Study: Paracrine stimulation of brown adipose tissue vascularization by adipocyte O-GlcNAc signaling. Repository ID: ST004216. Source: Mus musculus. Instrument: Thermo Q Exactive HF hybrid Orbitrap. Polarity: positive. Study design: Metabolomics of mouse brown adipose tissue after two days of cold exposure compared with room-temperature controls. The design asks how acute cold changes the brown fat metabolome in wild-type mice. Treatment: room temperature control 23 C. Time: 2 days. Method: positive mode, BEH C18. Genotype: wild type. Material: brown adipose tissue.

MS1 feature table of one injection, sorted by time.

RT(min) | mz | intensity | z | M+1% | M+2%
0.12 | 113.9639 | 2.4e6 | - | - | -
0.18 | 118.0865 | 2.5e6 | - | - | -
0.19 | 128.9509 | 4.1e6 | - | - | -
0.19 | 149.9612 | 1.2e6 | - | - | -
0.19 | 143.9592 | 9.2e5 | - | - | -
0.28 | 128.9509 | 4.3e6 | - | - | -
0.28 | 113.9639 | 2.5e6 | - | - | -
0.32 | 113.9639 | 2.3e6 | - | - | -
0.38 | 118.0864 | 2.7e6 | - | - | -
0.39 | 149.9612 | 1.0e6 | - | - | -
0.39 | 170.9819 | 1.0e6 | - | - | -
0.39 | 143.9592 | 1.0e6 | - | - | -
0.40 | 182.9854 | 2.0e6 | - | - | -
0.41 | 118.0864 | 2.7e6 | - | - | -
0.41 | 113.9639 | 2.6e6 | - | - | -
0.46 | 113.9639 | 2.2e6 | - | - | -
0.49 | 128.9509 | 4.4e6 | - | - | -
0.49 | 161.9698 | 6.5e5 | - | - | -
0.50 | 128.0193 | 1.7e6 | - | - | -
0.50 | 110.0087 | 1.2e6 | - | - | -
0.51 | 146.1654 | 5.0e5 | 1 | 9 | -
0.52 | 119.0191 | 3.6e6 | 1 | 17 | 20
0.52 | 86.9928 | 2.8e6 | - | - | -
0.52 | 112.0870 | 2.6e6 | 1 | 13 | -
0.52 | 143.9592 | 1.5e6 | - | - | -
0.53 | 111.0097 | 3.9e6 | 1 | 7 | 4
0.53 | 126.1028 | 3.6e6 | 1 | 8 | -
0.53 | 151.0355 | 3.3e6 | 1 | 5 | 14
0.53 | 129.0202 | 3.3e6 | 1 | 8 | 7
0.53 | 184.9858 | 2.1e6 | - | - | -
0.53 | 126.9717 | 1.2e6 | - | - | -
0.53 | 146.0301 | 7.4e5 | 1 | 13 | 16
0.53 | 133.0348 | 5.7e5 | - | - | -
0.53 | 82.5372 | 5.3e5 | - | - | -
0.53 | 82.0139 | 5.1e5 | - | - | -
0.53 | 152.0363 | 4.7e5 | - | - | -
0.53 | 161.0297 | 4.5e5 | - | - | -
0.53 | 100.0245 | 3.4e5 | - | - | -
0.53 | 174.0250 | 3.0e5 | - | - | -
0.54 | 101.0085 | 4.0e6 | 1 | 14 | 14
0.54 | 142.0352 | 3.1e6 | 1 | 4 | 15
0.54 | 84.9598 | 3.1e6 | - | - | -
0.54 | 105.0035 | 2.2e6 | 1 | 13 | 19
0.54 | 125.9865 | 1.8e6 | 1 | 4 | -
0.54 | 132.9984 | 1.7e6 | 1 | 14 | 15
0.54 | 114.9878 | 1.5e6 | 1 | 11 | 8
0.54 | 95.0605 | 1.5e6 | 1 | 6 | -
0.54 | 156.0144 | 1.2e6 | 1 | 11 | 14
0.54 | 147.0141 | 7.7e5 | 1 | 13 | 14
0.54 | 90.5260 | 7.6e5 | - | - | -
0.54 | 88.9904 | 7.4e5 | - | - | -
0.54 | 87.9936 | 5.3e5 | - | - | -
0.54 | 143.0359 | 4.2e5 | - | - | -
0.54 | 130.9654 | 3.3e5 | - | - | -
0.54 | 137.0297 | 3.0e5 | - | - | -
0.55 | 191.1393 | 8.4e5 | - | - | -
0.55 | 129.5763 | 7.2e5 | - | - | -
0.55 | 120.0790 | 3.9e5 | - | - | -
0.55 | 147.1158 | 3.7e5 | - | - | -
0.55 | 147.1095 | 3.0e5 | - | - | -
0.56 | 148.1163 | 3.7e6 | 1 | 7 | -
0.56 | 84.0809 | 1.7e6 | - | - | -
0.56 | 131.0898 | 1.3e6 | - | - | -
0.56 | 129.1024 | 1.0e6 | - | - | -
0.56 | 156.0424 | 9.4e5 | - | - | -
0.56 | 133.0974 | 7.3e5 | - | - | -
0.56 | 140.0684 | 6.6e5 | - | - | -
0.56 | 109.0763 | 6.3e5 | - | - | -
0.56 | 309.1657 | 4.9e5 | - | - | -
0.56 | 147.1165 | 3.2e5 | - | - | -
0.56 | 175.1443 | 3.1e5 | - | - | -
0.57 | 157.0803 | 7.6e5 | - | - | -
0.57 | 204.9573 | 5.3e5 | - | - | -
0.57 | 272.9444 | 4.2e5 | - | - | -
0.57 | 161.1287 | 3.8e5 | - | - | -
0.58 | 191.0770 | 4.4e6 | 1 | 6 | -
0.58 | 189.1601 | 4.1e6 | 1 | 10 | -
0.58 | 207.0509 | 3.5e6 | 1 | 9 | 6
0.58 | 239.1505 | 2.5e6 | 1 | 10 | -
0.58 | 343.0254 | 2.1e6 | 1 | 9 | 7
0.58 | 178.0590 | 1.9e6 | - | - | -
0.58 | 327.0515 | 1.3e6 | - | - | -
0.58 | 200.0410 | 1.3e6 | - | - | -
0.58 | 185.0690 | 1.1e6 | - | - | -
0.58 | 195.1608 | 6.4e5 | - | - | -
0.58 | 546.9890 | 5.0e5 | - | - | -
0.58 | 630.9493 | 3.4e5 | - | - | -
0.58 | 336.0155 | 3.0e5 | - | - | -
0.59 | 446.8880 | 4.0e6 | 1 | 8 | 6
0.59 | 102.0915 | 3.2e6 | - | - | -
0.59 | 246.1813 | 1.9e6 | 1 | 14 | -
0.59 | 362.9264 | 1.8e6 | - | - | -
0.59 | 514.8760 | 1.7e6 | - | - | -
0.59 | 216.0148 | 1.5e6 | - | - | -
0.59 | 358.9994 | 1.5e6 | - | - | -
0.59 | 294.9389 | 1.4e6 | - | - | -
0.59 | 223.0248 | 1.2e6 | - | - | -
0.59 | 582.8631 | 1.2e6 | - | - | -
0.59 | 430.9141 | 1.1e6 | - | - | -
0.59 | 284.1371 | 7.5e5 | - | - | -
